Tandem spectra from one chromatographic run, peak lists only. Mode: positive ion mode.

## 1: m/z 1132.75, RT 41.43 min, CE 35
1101.42[100]; 1102.37[8]; 665.43[5]

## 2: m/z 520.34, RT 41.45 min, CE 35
184.12[100]; 502.37[45]; 503.40[13]; 185.20[5]

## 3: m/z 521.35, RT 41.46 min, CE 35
184.13[100]; 502.43[56]; 503.39[16]; 185.10[5]

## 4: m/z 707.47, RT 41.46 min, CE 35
595.48[100]; 596.58[17]; 317.37[4]

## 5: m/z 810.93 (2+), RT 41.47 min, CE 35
736.64[100]; 679.92[35]; 680.62[32]; 737.56[19]; 1164.58[18]; 666.15[12]; 1165.59[10]; 793.77[10]; 1221.67[9]; 787.86[9]; 722.40[8]; 1065.55[8]; 723.03[7]; 727.59[6]

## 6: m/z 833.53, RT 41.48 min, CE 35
573.43[100]; 809.78[17]; 794.35[9]; 496.39[6]; 572.65[5]; 673.20[5]; 317.45[5]

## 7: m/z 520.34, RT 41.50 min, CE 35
184.08[100]; 502.38[52]; 503.37[11]; 185.13[4]

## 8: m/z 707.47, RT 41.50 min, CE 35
595.50[100]; 596.61[24]

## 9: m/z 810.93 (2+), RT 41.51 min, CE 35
737.08[100]; 680.07[98]; 736.34[90]; 1164.53[27]; 722.73[21]; 681.19[20]; 666.58[17]; 1165.57[15]; 1221.64[15]; 788.59[14]; 1065.49[14]; 787.95[14]; 665.83[13]; 793.11[12]

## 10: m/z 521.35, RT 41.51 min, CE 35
184.13[100]; 502.39[49]; 503.35[12]; 185.12[5]

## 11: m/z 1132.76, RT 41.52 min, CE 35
1101.47[100]; 1043.42[6]; 1102.54[5]

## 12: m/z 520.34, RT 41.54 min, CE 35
184.10[100]; 502.39[49]; 503.39[15]; 185.13[5]

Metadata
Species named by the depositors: Solanum melongena
MS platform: LTQ-FT (Thermo Fisher Scientific)
Sample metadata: tissue: peel of fruit; cultivar: Senryounigou; organism: Solanum melongena
Data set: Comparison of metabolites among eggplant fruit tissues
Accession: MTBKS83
